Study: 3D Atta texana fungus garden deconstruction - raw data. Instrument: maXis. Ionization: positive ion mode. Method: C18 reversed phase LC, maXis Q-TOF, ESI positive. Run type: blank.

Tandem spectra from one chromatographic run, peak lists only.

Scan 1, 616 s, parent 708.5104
| m/z | rel. int. |
|---|---|
| 383.1420 | 3 |
| 439.2030 | 21 |
| 440.2061 | 5 |
| 495.2655 | 100 |
| 496.2689 | 31 |
| 497.2736 | 4 |
| 551.3279 | 100 |
| 552.3315 | 33 |
| 553.3362 | 7 |
| 607.3897 | 78 |
| 608.3936 | 33 |
| 609.3948 | 8 |
| 663.4529 | 41 |
| 664.4563 | 19 |
| 665.4566 | 5 |

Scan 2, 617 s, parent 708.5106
| m/z | rel. int. |
|---|---|
| 383.1409 | 3 |
| 439.2009 | 20 |
| 440.2081 | 7 |
| 495.2656 | 100 |
| 496.2698 | 25 |
| 497.2733 | 5 |
| 551.3270 | 82 |
| 552.3307 | 27 |
| 553.3372 | 7 |
| 607.3905 | 56 |
| 608.3914 | 22 |
| 609.3959 | 4 |
| 663.4531 | 33 |
| 664.4558 | 16 |
| 665.4559 | 4 |

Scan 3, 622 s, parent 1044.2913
| m/z | rel. int. |
|---|---|
| 167.0546 | 81 |
| 221.0842 | 19 |
| 225.0434 | 25 |
| 239.0945 | 100 |
| 240.0963 | 28 |
| 299.0603 | 22 |
| 478.9571 | 16 |
| 534.9687 | 18 |
| 549.0193 | 16 |
| 594.9344 | 20 |
| 608.9889 | 24 |
| 668.9529 | 21 |
| 669.9626 | 17 |
| 683.0109 | 21 |
| 684.0087 | 29 |
| 759.0280 | 17 |
| 771.0787 | 17 |
| 772.0787 | 14 |

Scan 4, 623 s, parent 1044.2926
| m/z | rel. int. |
|---|---|
| 149.0472 | 15 |
| 167.0558 | 67 |
| 221.0864 | 14 |
| 225.0436 | 21 |
| 239.0942 | 100 |
| 240.0964 | 25 |
| 241.0919 | 16 |
| 299.0605 | 12 |
| 355.0689 | 15 |
| 418.9959 | 15 |
| 534.9702 | 17 |
| 594.9415 | 23 |
| 608.9919 | 17 |
| 668.9523 | 21 |
| 683.0078 | 18 |
| 684.0092 | 20 |
| 757.0204 | 14 |
| 771.0762 | 14 |

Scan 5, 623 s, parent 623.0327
| m/z | rel. int. |
|---|---|
| 266.9286 | 13 |
| 289.9412 | 10 |
| 331.9537 | 21 |
| 351.9565 | 18 |
| 393.9727 | 24 |
| 413.9804 | 12 |
| 415.9685 | 22 |
| 455.9913 | 12 |
| 457.9796 | 13 |
| 475.9965 | 15 |
| 477.9915 | 39 |
| 478.9903 | 13 |
| 540.0076 | 100 |
| 541.0123 | 21 |
| 558.0192 | 28 |
| 621.4165 | 11 |
| 621.5077 | 11 |
| 623.0276 | 72 |

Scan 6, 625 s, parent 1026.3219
| m/z | rel. int. |
|---|---|
| 239.0961 | 16 |
| 299.0586 | 20 |
| 355.0757 | 25 |
| 356.0731 | 21 |
| 359.0577 | 14 |
| 371.1015 | 19 |
| 429.0863 | 24 |
| 467.1021 | 25 |
| 468.0996 | 13 |
| 469.1005 | 13 |
| 507.0947 | 28 |
| 508.0930 | 22 |
| 541.1190 | 100 |
| 542.1199 | 50 |
| 543.1157 | 32 |
| 615.1384 | 35 |
| 616.1305 | 17 |
| 617.1425 | 14 |

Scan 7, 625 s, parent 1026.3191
| m/z | rel. int. |
|---|---|
| 239.0904 | 10 |
| 299.0618 | 17 |
| 355.0725 | 38 |
| 356.0742 | 11 |
| 359.0293 | 10 |
| 360.0302 | 11 |
| 371.1001 | 17 |
| 429.0895 | 21 |
| 467.1008 | 24 |
| 468.1028 | 15 |
| 507.0948 | 29 |
| 541.1191 | 100 |
| 542.1202 | 50 |
| 543.1173 | 33 |
| 544.1154 | 10 |
| 615.1380 | 29 |
| 616.1424 | 12 |
| 1024.2208 | 12 |

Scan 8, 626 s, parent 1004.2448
| m/z | rel. int. |
|---|---|
| 223.0652 | 16 |
| 299.0624 | 31 |
| 300.0621 | 15 |
| 301.0603 | 16 |
| 355.0695 | 67 |
| 356.0702 | 43 |
| 357.0682 | 56 |
| 358.0684 | 18 |
| 359.0283 | 29 |
| 360.0291 | 18 |
| 361.0262 | 21 |
| 371.1017 | 32 |
| 372.1031 | 23 |
| 373.0966 | 28 |
| 429.0890 | 19 |
| 430.0894 | 19 |
| 431.0878 | 23 |
| 1004.2432 | 100 |

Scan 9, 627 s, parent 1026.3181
| m/z | rel. int. |
|---|---|
| 299.0626 | 24 |
| 355.0711 | 31 |
| 357.0707 | 13 |
| 359.0280 | 31 |
| 371.0999 | 22 |
| 373.0822 | 13 |
| 429.0871 | 17 |
| 433.0779 | 15 |
| 467.1033 | 23 |
| 468.1028 | 15 |
| 507.0924 | 24 |
| 508.1039 | 16 |
| 541.1240 | 100 |
| 542.1190 | 54 |
| 543.1237 | 32 |
| 544.1136 | 13 |
| 615.1389 | 35 |
| 616.1419 | 17 |

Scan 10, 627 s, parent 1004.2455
| m/z | rel. int. |
|---|---|
| 223.0633 | 16 |
| 299.0624 | 33 |
| 300.0630 | 18 |
| 301.0601 | 18 |
| 355.0704 | 78 |
| 356.0713 | 53 |
| 357.0686 | 55 |
| 358.0693 | 20 |
| 359.0291 | 31 |
| 360.0295 | 20 |
| 361.0272 | 20 |
| 371.1011 | 30 |
| 372.1032 | 21 |
| 373.0974 | 30 |
| 429.0895 | 25 |
| 430.0890 | 19 |
| 431.0866 | 24 |
| 1004.2437 | 100 |

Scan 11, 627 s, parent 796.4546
| m/z | rel. int. |
|---|---|
| 283.2642 | 8 |
| 294.9077 | 100 |
| 295.9052 | 30 |
| 296.9027 | 11 |
| 312.9191 | 18 |
| 314.9193 | 14 |
| 336.9529 | 54 |
| 337.9528 | 9 |
| 338.9497 | 14 |
| 354.9626 | 69 |
| 379.0002 | 35 |
| 397.0148 | 28 |
| 398.0178 | 11 |
| 421.0497 | 10 |
| 439.0575 | 19 |
| 440.0609 | 10 |
| 441.0492 | 10 |
| 577.5189 | 10 |

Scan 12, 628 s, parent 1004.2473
| m/z | rel. int. |
|---|---|
| 167.0544 | 21 |
| 299.0623 | 42 |
| 300.0625 | 29 |
| 301.0614 | 21 |
| 355.0698 | 97 |
| 356.0704 | 52 |
| 357.0692 | 66 |
| 358.0680 | 19 |
| 359.0281 | 42 |
| 360.0276 | 33 |
| 361.0266 | 26 |
| 371.1052 | 33 |
| 372.1031 | 28 |
| 373.0955 | 35 |
| 429.0879 | 26 |
| 430.0900 | 21 |
| 431.0871 | 19 |
| 1004.2441 | 100 |

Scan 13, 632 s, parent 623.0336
| m/z | rel. int. |
|---|---|
| 247.9334 | 9 |
| 291.9402 | 9 |
| 331.9556 | 20 |
| 373.9686 | 14 |
| 393.9710 | 28 |
| 395.9593 | 9 |
| 413.9799 | 12 |
| 415.9723 | 13 |
| 416.9780 | 11 |
| 455.9910 | 14 |
| 457.9852 | 13 |
| 475.9905 | 18 |
| 477.9931 | 37 |
| 540.0043 | 91 |
| 541.0110 | 9 |
| 558.0200 | 28 |
| 602.0165 | 10 |
| 623.0277 | 100 |

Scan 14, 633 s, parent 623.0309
| m/z | rel. int. |
|---|---|
| 269.9297 | 10 |
| 274.9299 | 10 |
| 289.9417 | 12 |
| 291.9346 | 10 |
| 331.9533 | 11 |
| 352.9493 | 12 |
| 393.9666 | 15 |
| 413.9819 | 20 |
| 415.9710 | 11 |
| 455.9865 | 25 |
| 457.9750 | 12 |
| 475.9967 | 20 |
| 477.9960 | 38 |
| 540.0040 | 100 |
| 541.0065 | 11 |
| 558.0153 | 36 |
| 621.4846 | 9 |
| 623.0293 | 100 |

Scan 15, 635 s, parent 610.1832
| m/z | rel. int. |
|---|---|
| 149.0458 | 10 |
| 167.0555 | 44 |
| 221.0858 | 13 |
| 239.0957 | 92 |
| 240.0962 | 15 |
| 281.0514 | 10 |
| 285.0097 | 60 |
| 286.0091 | 11 |
| 299.0618 | 71 |
| 300.0632 | 18 |
| 303.0211 | 20 |
| 344.9790 | 12 |
| 355.0690 | 100 |
| 356.0702 | 37 |
| 357.0672 | 16 |
| 373.0794 | 11 |
| 415.0356 | 13 |
| 418.9927 | 29 |

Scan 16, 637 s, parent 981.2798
| m/z | rel. int. |
|---|---|
| 167.0511 | 46 |
| 221.0842 | 23 |
| 225.0430 | 32 |
| 239.0948 | 90 |
| 240.0949 | 32 |
| 295.1019 | 20 |
| 299.0619 | 97 |
| 300.0626 | 45 |
| 355.0686 | 100 |
| 356.0733 | 24 |
| 359.0283 | 71 |
| 360.0281 | 24 |
| 415.0352 | 26 |
| 429.0902 | 49 |
| 430.0844 | 28 |
| 431.0838 | 20 |
| 503.1073 | 30 |
| 504.1164 | 22 |

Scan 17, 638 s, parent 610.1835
| m/z | rel. int. |
|---|---|
| 167.0551 | 47 |
| 221.0841 | 13 |
| 225.0436 | 9 |
| 239.0946 | 84 |
| 240.0965 | 18 |
| 266.9990 | 9 |
| 281.0515 | 11 |
| 285.0095 | 62 |
| 286.0092 | 13 |
| 299.0617 | 56 |
| 300.0637 | 20 |
| 303.0218 | 20 |
| 344.9788 | 12 |
| 355.0696 | 100 |
| 356.0706 | 35 |
| 357.0681 | 19 |
| 415.0368 | 11 |
| 418.9962 | 26 |

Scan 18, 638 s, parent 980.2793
| m/z | rel. int. |
|---|---|
| 167.0557 | 52 |
| 168.0612 | 15 |
| 221.0842 | 15 |
| 225.0426 | 41 |
| 239.0959 | 79 |
| 240.0939 | 24 |
| 295.0994 | 18 |
| 299.0633 | 100 |
| 300.0613 | 28 |
| 301.0592 | 25 |
| 355.0704 | 60 |
| 356.0653 | 15 |
| 359.0323 | 42 |
| 360.0282 | 18 |
| 415.0334 | 25 |
| 416.0363 | 15 |
| 429.0905 | 63 |
| 503.1135 | 18 |

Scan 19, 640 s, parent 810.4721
| m/z | rel. int. |
|---|---|
| 294.9059 | 100 |
| 295.9070 | 23 |
| 296.9022 | 15 |
| 312.9283 | 19 |
| 336.9543 | 52 |
| 350.9717 | 23 |
| 351.9721 | 13 |
| 354.9648 | 21 |
| 368.9900 | 17 |
| 379.0016 | 18 |
| 393.0126 | 18 |
| 397.0121 | 22 |
| 398.0131 | 12 |
| 411.0232 | 20 |
| 412.0247 | 12 |
| 421.0475 | 12 |
| 439.0568 | 12 |
| 453.0696 | 11 |

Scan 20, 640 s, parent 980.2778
| m/z | rel. int. |
|---|---|
| 147.0667 | 22 |
| 167.0544 | 26 |
| 225.0430 | 31 |
| 226.0442 | 14 |
| 227.0403 | 14 |
| 239.0963 | 100 |
| 240.1001 | 13 |
| 281.0538 | 14 |
| 299.0614 | 75 |
| 313.1195 | 14 |
| 355.0691 | 47 |
| 356.0686 | 21 |
| 359.0258 | 49 |
| 360.0293 | 22 |
| 415.0419 | 21 |
| 429.0915 | 59 |
| 430.0887 | 21 |
| 431.0865 | 17 |

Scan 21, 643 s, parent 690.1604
| m/z | rel. int. |
|---|---|
| 167.0557 | 42 |
| 225.0422 | 38 |
| 239.0952 | 59 |
| 240.0962 | 35 |
| 241.0915 | 39 |
| 301.0619 | 29 |
| 355.0701 | 29 |
| 356.0710 | 35 |
| 357.0687 | 54 |
| 358.0676 | 33 |
| 359.0287 | 52 |
| 360.0288 | 70 |
| 361.0264 | 100 |
| 362.0263 | 60 |
| 363.0240 | 31 |
| 430.0890 | 26 |
| 431.0893 | 38 |
| 690.1565 | 94 |

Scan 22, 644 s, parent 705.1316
| m/z | rel. int. |
|---|---|
| 111.1161 | 5 |
| 147.1166 | 5 |
| 184.9796 | 5 |
| 216.0610 | 5 |
| 300.1075 | 5 |
| 403.1860 | 5 |
| 552.3157 | 6 |
| 705.1292 | 100 |

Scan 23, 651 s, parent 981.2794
| m/z | rel. int. |
|---|---|
| 167.0563 | 38 |
| 225.0441 | 45 |
| 239.0953 | 100 |
| 240.0961 | 18 |
| 295.1029 | 11 |
| 299.0621 | 89 |
| 300.0622 | 28 |
| 301.0608 | 20 |
| 355.0708 | 49 |
| 356.0705 | 22 |
| 357.0694 | 15 |
| 359.0285 | 62 |
| 360.0341 | 17 |
| 415.0374 | 25 |
| 429.0892 | 40 |
| 430.0883 | 18 |
| 503.1054 | 12 |
| 504.1105 | 11 |

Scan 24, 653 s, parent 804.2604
| m/z | rel. int. |
|---|---|
| 223.0653 | 4 |
| 237.0796 | 100 |
| 238.0816 | 23 |
| 239.0769 | 11 |
| 311.1024 | 7 |
| 312.1077 | 2 |

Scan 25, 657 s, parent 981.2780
| m/z | rel. int. |
|---|---|
| 167.0547 | 42 |
| 225.0437 | 35 |
| 239.0949 | 85 |
| 240.0960 | 23 |
| 299.0616 | 100 |
| 300.0633 | 23 |
| 301.0585 | 13 |
| 355.0704 | 73 |
| 356.0720 | 24 |
| 357.0676 | 15 |
| 359.0297 | 51 |
| 360.0312 | 19 |
| 361.0262 | 16 |
| 415.0366 | 21 |
| 429.0881 | 47 |
| 430.0878 | 26 |
| 431.0909 | 15 |
| 503.1044 | 13 |

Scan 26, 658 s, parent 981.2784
| m/z | rel. int. |
|---|---|
| 167.0562 | 35 |
| 225.0441 | 31 |
| 239.0949 | 100 |
| 240.0947 | 16 |
| 281.0516 | 13 |
| 299.0618 | 89 |
| 300.0625 | 28 |
| 301.0583 | 15 |
| 355.0696 | 73 |
| 356.0711 | 27 |
| 357.0674 | 14 |
| 359.0273 | 56 |
| 360.0285 | 16 |
| 415.0393 | 16 |
| 429.0872 | 51 |
| 430.0867 | 19 |
| 503.1075 | 17 |
| 504.1090 | 13 |

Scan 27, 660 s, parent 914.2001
| m/z | rel. int. |
|---|---|
| 223.0633 | 39 |
| 285.0110 | 24 |
| 299.0633 | 50 |
| 300.0626 | 41 |
| 301.0604 | 32 |
| 355.0707 | 91 |
| 356.0718 | 70 |
| 357.0682 | 100 |
| 358.0675 | 25 |
| 359.0320 | 44 |
| 360.0330 | 27 |
| 361.0276 | 39 |
| 371.1025 | 30 |
| 372.1018 | 28 |
| 373.0938 | 40 |
| 430.0880 | 23 |
| 431.0881 | 24 |
| 914.1948 | 79 |

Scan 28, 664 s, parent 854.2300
| m/z | rel. int. |
|---|---|
| 223.0617 | 31 |
| 225.0484 | 26 |
| 285.0079 | 25 |
| 287.0102 | 28 |
| 299.0632 | 27 |
| 300.0583 | 28 |
| 355.0696 | 57 |
| 356.0690 | 73 |
| 357.0710 | 100 |
| 358.0702 | 34 |
| 359.0286 | 33 |
| 360.0306 | 35 |
| 361.0258 | 46 |
| 373.1026 | 35 |
| 374.0765 | 20 |
| 375.0768 | 22 |
| 431.0905 | 37 |
| 854.2250 | 50 |

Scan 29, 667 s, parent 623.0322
| m/z | rel. int. |
|---|---|
| 204.9743 | 16 |
| 290.9279 | 18 |
| 329.9600 | 16 |
| 345.0141 | 14 |
| 393.9745 | 39 |
| 414.9716 | 13 |
| 415.9770 | 30 |
| 455.9956 | 37 |
| 457.9829 | 16 |
| 476.0021 | 22 |
| 477.9863 | 30 |
| 494.0073 | 21 |
| 540.0018 | 100 |
| 541.0048 | 21 |
| 558.0245 | 22 |
| 621.3781 | 16 |
| 621.4223 | 24 |
| 623.0352 | 92 |

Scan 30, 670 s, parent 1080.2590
| m/z | rel. int. |
|---|---|
| 223.0612 | 27 |
| 225.0609 | 19 |
| 299.0616 | 27 |
| 300.0662 | 17 |
| 355.0724 | 71 |
| 356.0710 | 41 |
| 357.0687 | 76 |
| 358.0671 | 29 |
| 359.0281 | 33 |
| 360.0279 | 19 |
| 361.0266 | 31 |
| 371.1014 | 21 |
| 373.1014 | 34 |
| 374.0944 | 17 |
| 431.0902 | 28 |
| 1077.2670 | 86 |
| 1078.2678 | 100 |
| 1080.2676 | 71 |

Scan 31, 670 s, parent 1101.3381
| m/z | rel. int. |
|---|---|
| 225.0423 | 16 |
| 285.0383 | 12 |
| 371.1026 | 22 |
| 430.0877 | 11 |
| 467.0995 | 34 |
| 469.1040 | 13 |
| 509.1046 | 12 |
| 541.1241 | 100 |
| 542.1213 | 51 |
| 543.1253 | 51 |
| 544.1231 | 25 |
| 581.1152 | 25 |
| 582.1132 | 12 |
| 615.1389 | 27 |
| 616.1342 | 19 |
| 617.1512 | 16 |
| 655.1377 | 18 |
| 1097.2280 | 14 |

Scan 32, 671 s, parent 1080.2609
| m/z | rel. int. |
|---|---|
| 299.0753 | 16 |
| 301.0616 | 21 |
| 355.0718 | 34 |
| 356.0717 | 31 |
| 357.0738 | 38 |
| 358.0658 | 13 |
| 360.0201 | 21 |
| 361.0238 | 18 |
| 371.1012 | 24 |
| 373.0940 | 32 |
| 374.0980 | 19 |
| 375.0804 | 14 |
| 429.0886 | 16 |
| 431.0908 | 14 |
| 432.0857 | 13 |
| 1077.2625 | 92 |
| 1078.2657 | 100 |
| 1080.2601 | 70 |

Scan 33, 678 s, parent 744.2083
| m/z | rel. int. |
|---|---|
| 149.0426 | 16 |
| 167.0574 | 35 |
| 194.9999 | 12 |
| 225.0420 | 19 |
| 239.0930 | 34 |
| 240.0959 | 13 |
| 281.0548 | 18 |
| 285.0047 | 14 |
| 299.0616 | 100 |
| 300.0637 | 31 |
| 301.0590 | 19 |
| 355.0665 | 27 |
| 356.0739 | 13 |
| 359.0300 | 37 |
| 360.0254 | 17 |
| 361.0246 | 12 |
| 415.0425 | 21 |
| 429.0866 | 19 |

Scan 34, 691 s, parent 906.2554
| m/z | rel. int. |
|---|---|
| 167.0548 | 34 |
| 225.0441 | 34 |
| 239.0941 | 100 |
| 240.0954 | 25 |
| 281.0525 | 16 |
| 285.0093 | 26 |
| 299.0615 | 65 |
| 300.0613 | 17 |
| 355.0702 | 97 |
| 356.0700 | 37 |
| 357.0674 | 12 |
| 359.0269 | 68 |
| 360.0313 | 23 |
| 361.0230 | 13 |
| 415.0396 | 14 |
| 429.0894 | 62 |
| 430.0866 | 27 |
| 431.0882 | 12 |

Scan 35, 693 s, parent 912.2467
| m/z | rel. int. |
|---|---|
| 167.0562 | 34 |
| 225.0437 | 47 |
| 239.0956 | 100 |
| 240.0973 | 37 |
| 241.0951 | 22 |
| 299.0640 | 52 |
| 300.0634 | 27 |
| 301.0572 | 27 |
| 355.0702 | 89 |
| 356.0706 | 71 |
| 357.0661 | 67 |
| 358.0696 | 36 |
| 359.0261 | 60 |
| 360.0250 | 27 |
| 361.0277 | 48 |
| 429.0920 | 37 |
| 431.0874 | 37 |
| 432.0830 | 31 |

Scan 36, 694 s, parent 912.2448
| m/z | rel. int. |
|---|---|
| 167.0547 | 76 |
| 225.0419 | 64 |
| 239.0942 | 100 |
| 240.0974 | 39 |
| 241.0936 | 52 |
| 285.0072 | 30 |
| 299.0631 | 71 |
| 300.0625 | 65 |
| 301.0603 | 69 |
| 355.0680 | 60 |
| 356.0706 | 60 |
| 357.0681 | 87 |
| 359.0294 | 62 |
| 360.0269 | 37 |
| 361.0274 | 68 |
| 429.0904 | 59 |
| 430.0914 | 46 |
| 431.0886 | 66 |

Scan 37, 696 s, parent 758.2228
| m/z | rel. int. |
|---|---|
| 149.0444 | 11 |
| 167.0550 | 45 |
| 225.0441 | 30 |
| 239.0947 | 52 |
| 240.0957 | 17 |
| 281.0522 | 16 |
| 299.0619 | 100 |
| 300.0643 | 20 |
| 355.0708 | 31 |
| 356.0733 | 10 |
| 359.0282 | 53 |
| 360.0304 | 22 |
| 415.0378 | 24 |
| 416.0361 | 11 |
| 417.0362 | 10 |
| 429.0859 | 15 |
| 430.0907 | 9 |
| 503.1084 | 11 |

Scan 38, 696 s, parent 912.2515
| m/z | rel. int. |
|---|---|
| 167.0563 | 29 |
| 225.0453 | 28 |
| 239.0953 | 100 |
| 240.0962 | 31 |
| 241.0925 | 25 |
| 299.0644 | 36 |
| 301.0603 | 31 |
| 355.0686 | 51 |
| 356.0703 | 42 |
| 357.0688 | 64 |
| 358.0652 | 16 |
| 359.0292 | 37 |
| 360.0304 | 35 |
| 361.0262 | 40 |
| 429.0930 | 32 |
| 430.0876 | 29 |
| 431.0883 | 51 |
| 432.0880 | 22 |

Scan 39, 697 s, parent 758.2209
| m/z | rel. int. |
|---|---|
| 149.0451 | 11 |
| 167.0553 | 37 |
| 225.0429 | 29 |
| 239.0949 | 44 |
| 240.0956 | 10 |
| 281.0507 | 14 |
| 299.0619 | 100 |
| 300.0623 | 23 |
| 301.0604 | 12 |
| 344.9776 | 12 |
| 355.0696 | 27 |
| 356.0695 | 11 |
| 359.0284 | 53 |
| 360.0280 | 18 |
| 415.0361 | 29 |
| 416.0359 | 11 |
| 429.0880 | 18 |
| 503.1075 | 15 |

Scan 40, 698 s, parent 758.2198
| m/z | rel. int. |
|---|---|
| 149.0447 | 12 |
| 167.0553 | 38 |
| 225.0428 | 26 |
| 239.0946 | 44 |
| 240.0952 | 10 |
| 281.0515 | 15 |
| 299.0611 | 100 |
| 300.0624 | 25 |
| 301.0591 | 14 |
| 344.9760 | 12 |
| 355.0697 | 28 |
| 359.0276 | 58 |
| 360.0282 | 18 |
| 361.0260 | 11 |
| 415.0356 | 26 |
| 416.0365 | 10 |
| 429.0874 | 18 |
| 503.1070 | 13 |

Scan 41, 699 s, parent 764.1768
| m/z | rel. int. |
|---|---|
| 167.0545 | 57 |
| 225.0453 | 31 |
| 239.0942 | 55 |
| 240.0954 | 29 |
| 241.0934 | 34 |
| 299.0621 | 100 |
| 300.0602 | 64 |
| 301.0587 | 99 |
| 302.0602 | 31 |
| 355.0694 | 21 |
| 357.0692 | 31 |
| 359.0266 | 50 |
| 360.0278 | 32 |
| 361.0269 | 68 |
| 362.0238 | 24 |
| 417.0342 | 39 |
| 431.0881 | 21 |
| 764.1753 | 79 |

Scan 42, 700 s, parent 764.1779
| m/z | rel. int. |
|---|---|
| 167.0561 | 68 |
| 225.0428 | 34 |
| 227.0413 | 24 |
| 239.0943 | 50 |
| 240.0957 | 25 |
| 241.0931 | 29 |
| 299.0605 | 100 |
| 300.0613 | 58 |
| 301.0601 | 96 |
| 302.0596 | 25 |
| 355.0686 | 23 |
| 359.0263 | 53 |
| 360.0284 | 36 |
| 361.0257 | 64 |
| 362.0261 | 24 |
| 416.0356 | 22 |
| 417.0326 | 25 |
| 764.1775 | 78 |

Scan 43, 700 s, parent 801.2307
| m/z | rel. int. |
|---|---|
| 149.0479 | 8 |
| 167.0557 | 31 |
| 225.0430 | 22 |
| 239.0942 | 37 |
| 240.0924 | 8 |
| 281.0473 | 14 |
| 299.0626 | 100 |
| 300.0623 | 29 |
| 301.0587 | 13 |
| 344.9785 | 9 |
| 355.0692 | 21 |
| 359.0281 | 52 |
| 360.0261 | 17 |
| 361.0276 | 8 |
| 415.0393 | 18 |
| 416.0344 | 11 |
| 417.0317 | 10 |
| 429.0885 | 14 |

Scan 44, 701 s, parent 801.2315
| m/z | rel. int. |
|---|---|
| 149.0444 | 7 |
| 167.0550 | 36 |
| 225.0426 | 23 |
| 239.0948 | 32 |
| 281.0519 | 14 |
| 299.0623 | 100 |
| 300.0622 | 25 |
| 301.0596 | 9 |
| 344.9763 | 9 |
| 355.0688 | 12 |
| 356.0714 | 6 |
| 357.0680 | 7 |
| 359.0308 | 44 |
| 360.0266 | 15 |
| 361.0288 | 7 |
| 415.0374 | 17 |
| 429.0906 | 15 |
| 503.1065 | 7 |

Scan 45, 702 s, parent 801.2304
| m/z | rel. int. |
|---|---|
| 149.0454 | 13 |
| 167.0550 | 46 |
| 221.0869 | 10 |
| 225.0430 | 26 |
| 226.0430 | 9 |
| 239.0964 | 37 |
| 281.0492 | 17 |
| 285.0089 | 14 |
| 299.0603 | 100 |
| 300.0631 | 28 |
| 301.0619 | 22 |
| 344.9784 | 14 |
| 355.0703 | 25 |
| 359.0285 | 51 |
| 360.0304 | 19 |
| 361.0334 | 12 |
| 415.0348 | 27 |
| 416.0359 | 9 |

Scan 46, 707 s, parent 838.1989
| m/z | rel. int. |
|---|---|
| 167.0538 | 41 |
| 225.0429 | 31 |
| 239.0940 | 87 |
| 240.0946 | 41 |
| 241.0916 | 28 |
| 285.0147 | 30 |
| 299.0603 | 81 |
| 300.0607 | 54 |
| 301.0602 | 77 |
| 355.0701 | 98 |
| 356.0705 | 75 |
| 357.0678 | 100 |
| 358.0680 | 55 |
| 359.0307 | 29 |
| 360.0268 | 34 |
| 361.0287 | 38 |
| 417.0369 | 33 |
| 838.1976 | 39 |

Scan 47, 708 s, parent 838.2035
| m/z | rel. int. |
|---|---|
| 167.0546 | 48 |
| 225.0413 | 32 |
| 226.0446 | 20 |
| 239.0937 | 89 |
| 240.0951 | 48 |
| 241.0933 | 46 |
| 285.0123 | 24 |
| 299.0625 | 68 |
| 300.0613 | 51 |
| 301.0598 | 68 |
| 355.0710 | 100 |
| 356.0701 | 75 |
| 357.0690 | 95 |
| 358.0677 | 23 |
| 359.0264 | 33 |
| 361.0278 | 28 |
| 417.0313 | 21 |
| 838.1923 | 33 |

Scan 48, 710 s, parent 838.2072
| m/z | rel. int. |
|---|---|
| 167.0550 | 56 |
| 225.0436 | 31 |
| 227.0428 | 27 |
| 239.0957 | 59 |
| 240.0953 | 39 |
| 241.0943 | 54 |
| 281.0493 | 20 |
| 299.0628 | 88 |
| 300.0644 | 39 |
| 301.0608 | 67 |
| 355.0713 | 100 |
| 356.0725 | 80 |
| 357.0680 | 91 |
| 358.0639 | 38 |
| 359.0251 | 25 |
| 360.0332 | 38 |
| 417.0327 | 21 |
| 431.0821 | 23 |

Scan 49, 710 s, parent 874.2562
| m/z | rel. int. |
|---|---|
| 167.0560 | 3 |
| 221.0851 | 4 |
| 237.0797 | 100 |
| 238.0819 | 4 |
| 239.0947 | 9 |
| 240.0917 | 3 |
| 255.0882 | 3 |
| 285.0096 | 4 |
| 299.0590 | 11 |
| 300.0618 | 5 |
| 311.0976 | 9 |
| 355.0683 | 11 |
| 356.0821 | 3 |
| 359.0290 | 6 |
| 400.9797 | 3 |
| 415.0374 | 4 |
| 429.1082 | 3 |
| 872.5645 | 3 |

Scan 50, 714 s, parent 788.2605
| m/z | rel. int. |
|---|---|
| 161.0970 | 4 |
| 179.1128 | 3 |
| 181.0749 | 4 |
| 185.0753 | 3 |
| 194.9868 | 3 |
| 223.0647 | 4 |
| 224.0650 | 3 |
| 225.0707 | 3 |
| 227.0384 | 3 |
| 237.0795 | 100 |
| 238.0774 | 21 |
| 239.0784 | 14 |
| 255.0873 | 2 |
| 261.1318 | 2 |
| 283.0869 | 2 |
| 311.0975 | 8 |
| 355.0667 | 3 |
| 382.1505 | 2 |

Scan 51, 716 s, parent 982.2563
| m/z | rel. int. |
|---|---|
| 167.0578 | 12 |
| 223.0633 | 29 |
| 224.0622 | 11 |
| 225.0420 | 11 |
| 281.0519 | 12 |
| 285.0114 | 11 |
| 297.0808 | 19 |
| 299.0598 | 53 |
| 300.0608 | 14 |
| 355.0690 | 100 |
| 356.0678 | 35 |
| 359.0280 | 44 |
| 360.0288 | 12 |
| 371.1017 | 45 |
| 372.1010 | 13 |
| 373.0811 | 17 |
| 429.0881 | 36 |
| 445.1192 | 14 |

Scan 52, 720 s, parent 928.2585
| m/z | rel. int. |
|---|---|
| 167.0555 | 22 |
| 225.0464 | 22 |
| 285.0081 | 34 |
| 299.0631 | 52 |
| 300.0652 | 29 |
| 301.0576 | 27 |
| 355.0696 | 77 |
| 356.0727 | 75 |
| 357.0681 | 100 |
| 358.0704 | 27 |
| 359.0302 | 55 |
| 360.0300 | 35 |
| 361.0265 | 43 |
| 371.1012 | 29 |
| 372.1002 | 26 |
| 373.0987 | 40 |
| 375.0758 | 18 |
| 431.0880 | 26 |

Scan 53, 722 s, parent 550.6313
| m/z | rel. int. |
|---|---|
| 214.0444 | 5 |
| 249.1754 | 5 |
| 301.3704 | 5 |
| 359.0331 | 6 |
| 361.3811 | 4 |
| 550.6276 | 100 |

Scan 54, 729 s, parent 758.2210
| m/z | rel. int. |
|---|---|
| 149.0445 | 10 |
| 167.0560 | 42 |
| 184.0730 | 14 |
| 225.0429 | 28 |
| 239.0935 | 43 |
| 240.0962 | 15 |
| 281.0484 | 13 |
| 299.0627 | 100 |
| 300.0643 | 18 |
| 341.0119 | 12 |
| 344.9761 | 11 |
| 355.0710 | 29 |
| 359.0289 | 53 |
| 360.0287 | 17 |
| 415.0371 | 30 |
| 417.0350 | 9 |
| 429.0906 | 18 |
| 503.1033 | 12 |

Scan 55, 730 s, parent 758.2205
| m/z | rel. int. |
|---|---|
| 167.0564 | 35 |
| 184.0735 | 26 |
| 221.0824 | 9 |
| 225.0440 | 27 |
| 239.0952 | 35 |
| 281.0524 | 15 |
| 299.0612 | 100 |
| 300.0635 | 33 |
| 301.0637 | 9 |
| 355.0705 | 23 |
| 359.0297 | 49 |
| 360.0305 | 11 |
| 361.0250 | 11 |
| 415.0410 | 26 |
| 416.0366 | 11 |
| 429.0901 | 12 |
| 503.1121 | 13 |
| 504.1068 | 8 |

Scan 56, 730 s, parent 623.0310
| m/z | rel. int. |
|---|---|
| 269.9358 | 12 |
| 274.9330 | 8 |
| 287.9472 | 6 |
| 329.9575 | 6 |
| 331.9514 | 13 |
| 349.9644 | 7 |
| 351.9613 | 10 |
| 393.9755 | 12 |
| 413.9784 | 12 |
| 415.9742 | 13 |
| 455.9866 | 23 |
| 457.9815 | 8 |
| 475.9939 | 20 |
| 477.9890 | 42 |
| 540.0070 | 100 |
| 541.0063 | 15 |
| 558.0170 | 35 |
| 623.0318 | 98 |

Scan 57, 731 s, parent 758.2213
| m/z | rel. int. |
|---|---|
| 167.0551 | 43 |
| 184.0735 | 65 |
| 225.0436 | 38 |
| 226.0446 | 13 |
| 239.0933 | 57 |
| 240.0967 | 10 |
| 281.0495 | 13 |
| 299.0624 | 100 |
| 300.0623 | 26 |
| 344.9776 | 10 |
| 355.0673 | 35 |
| 359.0280 | 53 |
| 360.0252 | 12 |
| 361.0278 | 16 |
| 415.0354 | 22 |
| 429.0890 | 19 |
| 430.0878 | 11 |
| 503.1069 | 13 |

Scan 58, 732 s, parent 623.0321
| m/z | rel. int. |
|---|---|
| 269.9378 | 6 |
| 287.9442 | 5 |
| 289.9419 | 10 |
| 292.9294 | 6 |
| 329.9603 | 6 |
| 331.9534 | 13 |
| 393.9762 | 21 |
| 395.9651 | 7 |
| 413.9777 | 10 |
| 415.9721 | 14 |
| 455.9867 | 18 |
| 475.9934 | 25 |
| 477.9894 | 38 |
| 478.9825 | 7 |
| 540.0081 | 99 |
| 541.0112 | 11 |
| 558.0182 | 31 |
| 623.0312 | 100 |

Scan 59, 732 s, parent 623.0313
| m/z | rel. int. |
|---|---|
| 212.9171 | 6 |
| 289.9450 | 5 |
| 291.9394 | 9 |
| 331.9533 | 14 |
| 333.9442 | 5 |
| 351.9592 | 8 |
| 352.9441 | 5 |
| 353.9572 | 7 |
| 393.9711 | 17 |
| 413.9753 | 20 |
| 415.9732 | 15 |
| 455.9893 | 23 |
| 475.9911 | 23 |
| 477.9896 | 31 |
| 540.0071 | 100 |
| 540.9971 | 8 |
| 558.0172 | 32 |
| 623.0334 | 68 |

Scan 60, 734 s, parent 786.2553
| m/z | rel. int. |
|---|---|
| 123.0964 | 6 |
| 146.9815 | 18 |
| 158.9663 | 17 |
| 184.0738 | 100 |
| 185.0794 | 13 |
| 195.0017 | 17 |
| 216.9225 | 7 |
| 218.9193 | 8 |
| 226.9507 | 15 |
| 242.9305 | 6 |
| 312.0391 | 10 |
| 320.8635 | 7 |
| 362.9305 | 8 |
| 430.9243 | 6 |
| 465.9269 | 6 |
| 600.5115 | 6 |
| 783.5772 | 8 |
| 784.5589 | 6 |

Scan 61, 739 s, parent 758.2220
| m/z | rel. int. |
|---|---|
| 149.0459 | 9 |
| 167.0548 | 39 |
| 184.0733 | 10 |
| 225.0431 | 26 |
| 239.0949 | 43 |
| 281.0530 | 13 |
| 299.0621 | 100 |
| 300.0621 | 26 |
| 344.9770 | 12 |
| 355.0712 | 28 |
| 356.0704 | 9 |
| 359.0288 | 54 |
| 360.0295 | 17 |
| 361.0244 | 13 |
| 415.0359 | 21 |
| 416.0377 | 10 |
| 429.0861 | 21 |
| 503.1052 | 10 |

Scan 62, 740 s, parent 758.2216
| m/z | rel. int. |
|---|---|
| 149.0441 | 10 |
| 167.0553 | 40 |
| 225.0435 | 26 |
| 239.0953 | 51 |
| 281.0506 | 13 |
| 285.0117 | 10 |
| 299.0616 | 100 |
| 300.0625 | 21 |
| 301.0598 | 13 |
| 344.9746 | 12 |
| 355.0691 | 28 |
| 359.0286 | 58 |
| 360.0294 | 19 |
| 361.0274 | 10 |
| 415.0362 | 26 |
| 416.0387 | 9 |
| 429.0883 | 15 |
| 503.1082 | 12 |

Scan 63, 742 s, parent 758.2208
| m/z | rel. int. |
|---|---|
| 149.0451 | 10 |
| 167.0559 | 44 |
| 225.0438 | 27 |
| 239.0946 | 46 |
| 281.0512 | 14 |
| 299.0618 | 100 |
| 300.0620 | 27 |
| 301.0616 | 15 |
| 344.9761 | 12 |
| 355.0686 | 28 |
| 356.0696 | 10 |
| 359.0284 | 59 |
| 360.0288 | 15 |
| 361.0278 | 13 |
| 415.0364 | 26 |
| 416.0370 | 9 |
| 429.0893 | 17 |
| 503.1055 | 10 |

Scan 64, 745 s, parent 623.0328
| m/z | rel. int. |
|---|---|
| 125.9912 | 5 |
| 269.9382 | 5 |
| 289.9417 | 9 |
| 331.9535 | 9 |
| 351.9601 | 9 |
| 393.9705 | 22 |
| 395.9661 | 5 |
| 413.9773 | 14 |
| 415.9737 | 14 |
| 455.9867 | 22 |
| 457.9820 | 7 |
| 475.9921 | 20 |
| 477.9895 | 37 |
| 478.9854 | 6 |
| 540.0066 | 100 |
| 541.0103 | 13 |
| 558.0181 | 31 |
| 623.0303 | 95 |

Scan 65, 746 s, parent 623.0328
| m/z | rel. int. |
|---|---|
| 289.9431 | 6 |
| 311.9486 | 4 |
| 331.9557 | 10 |
| 351.9590 | 9 |
| 353.9531 | 5 |
| 393.9710 | 21 |
| 395.9670 | 5 |
| 413.9801 | 12 |
| 415.9727 | 16 |
| 455.9882 | 18 |
| 457.9842 | 6 |
| 475.9930 | 24 |
| 477.9898 | 42 |
| 478.9853 | 4 |
| 540.0065 | 100 |
| 541.0085 | 13 |
| 558.0163 | 33 |
| 623.0319 | 93 |

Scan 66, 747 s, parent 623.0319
| m/z | rel. int. |
|---|---|
| 287.9471 | 5 |
| 289.9428 | 8 |
| 290.9269 | 5 |
| 331.9547 | 11 |
| 333.9480 | 4 |
| 351.9590 | 9 |
| 393.9715 | 23 |
| 413.9764 | 12 |
| 415.9728 | 12 |
| 455.9858 | 20 |
| 457.9847 | 8 |
| 475.9935 | 22 |
| 477.9899 | 35 |
| 478.9882 | 4 |
| 540.0064 | 100 |
| 541.0075 | 10 |
| 558.0165 | 33 |
| 623.0317 | 96 |

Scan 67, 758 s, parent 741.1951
| m/z | rel. int. |
|---|---|
| 167.0552 | 47 |
| 225.0417 | 25 |
| 239.0953 | 33 |
| 240.0949 | 8 |
| 281.0532 | 19 |
| 282.0454 | 7 |
| 299.0625 | 100 |
| 300.0636 | 35 |
| 301.0626 | 19 |
| 344.9755 | 22 |
| 355.0722 | 10 |
| 356.0673 | 7 |
| 359.0285 | 60 |
| 360.0312 | 14 |
| 361.0276 | 9 |
| 415.0369 | 21 |
| 416.0351 | 8 |
| 622.0319 | 9 |

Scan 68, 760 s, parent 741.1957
| m/z | rel. int. |
|---|---|
| 167.0568 | 51 |
| 225.0415 | 30 |
| 239.0947 | 28 |
| 281.0518 | 11 |
| 285.0102 | 7 |
| 299.0622 | 100 |
| 300.0617 | 25 |
| 301.0591 | 9 |
| 341.0177 | 9 |
| 344.9734 | 15 |
| 345.9745 | 5 |
| 355.0690 | 15 |
| 359.0287 | 44 |
| 360.0307 | 15 |
| 361.0261 | 7 |
| 415.0375 | 20 |
| 417.0309 | 7 |
| 622.0302 | 6 |

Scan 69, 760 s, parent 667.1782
| m/z | rel. int. |
|---|---|
| 167.0561 | 7 |
| 225.0427 | 10 |
| 239.0940 | 10 |
| 240.0942 | 3 |
| 285.0077 | 8 |
| 287.0084 | 3 |
| 299.0613 | 7 |
| 300.0655 | 3 |
| 341.0203 | 9 |
| 355.0709 | 6 |
| 359.0283 | 27 |
| 360.0278 | 9 |
| 361.0210 | 3 |
| 418.9943 | 3 |
| 477.9942 | 3 |
| 540.0085 | 7 |
| 622.0275 | 100 |
| 623.0335 | 19 |

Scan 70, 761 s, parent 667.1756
| m/z | rel. int. |
|---|---|
| 149.0415 | 2 |
| 167.0559 | 11 |
| 225.0419 | 12 |
| 227.0429 | 3 |
| 239.0940 | 14 |
| 285.0123 | 7 |
| 299.0604 | 6 |
| 300.0670 | 3 |
| 341.0161 | 7 |
| 355.0706 | 4 |
| 359.0268 | 29 |
| 360.0279 | 9 |
| 361.0279 | 4 |
| 477.9854 | 5 |
| 540.0033 | 6 |
| 622.0298 | 100 |
| 623.0327 | 13 |
| 624.0392 | 3 |

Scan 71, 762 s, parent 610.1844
| m/z | rel. int. |
|---|---|
| 149.0479 | 18 |
| 167.0552 | 22 |
| 221.0823 | 13 |
| 239.0960 | 74 |
| 240.0974 | 24 |
| 241.0907 | 22 |
| 281.0512 | 13 |
| 283.0255 | 12 |
| 285.0134 | 62 |
| 286.0085 | 17 |
| 299.0629 | 56 |
| 300.0623 | 29 |
| 301.0608 | 15 |
| 303.0251 | 21 |
| 355.0702 | 100 |
| 356.0699 | 43 |
| 357.0641 | 21 |
| 418.9950 | 26 |

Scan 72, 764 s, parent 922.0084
| m/z | rel. int. |
|---|---|
| 203.0261 | 6 |
| 212.0355 | 7 |
| 276.9088 | 5 |
| 285.0369 | 5 |
| 298.0828 | 6 |
| 312.9952 | 6 |
| 314.8776 | 7 |
| 355.0731 | 9 |
| 482.8452 | 6 |
| 564.8868 | 5 |
| 573.7510 | 6 |
| 622.0325 | 19 |
| 705.9780 | 7 |
| 711.9437 | 7 |
| 723.9904 | 6 |
| 731.8472 | 6 |
| 763.5864 | 5 |
| 922.0111 | 100 |

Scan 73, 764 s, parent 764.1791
| m/z | rel. int. |
|---|---|
| 167.0546 | 65 |
| 169.0526 | 43 |
| 227.0404 | 35 |
| 239.0972 | 76 |
| 241.0909 | 31 |
| 299.0605 | 91 |
| 300.0633 | 77 |
| 301.0598 | 88 |
| 302.0593 | 34 |
| 359.0262 | 44 |
| 360.0251 | 50 |
| 361.0284 | 41 |
| 362.0251 | 39 |
| 602.0215 | 38 |
| 677.9595 | 80 |
| 695.9771 | 51 |
| 721.9529 | 38 |
| 764.1771 | 100 |

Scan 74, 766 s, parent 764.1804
| m/z | rel. int. |
|---|---|
| 167.0545 | 62 |
| 169.0519 | 30 |
| 225.0422 | 48 |
| 239.0951 | 41 |
| 241.0911 | 23 |
| 299.0605 | 87 |
| 300.0638 | 48 |
| 301.0604 | 74 |
| 356.0704 | 23 |
| 359.0302 | 23 |
| 360.0331 | 31 |
| 361.0282 | 70 |
| 362.0254 | 24 |
| 418.0331 | 22 |
| 602.0230 | 32 |
| 677.9595 | 41 |
| 695.9755 | 27 |
| 764.1804 | 100 |
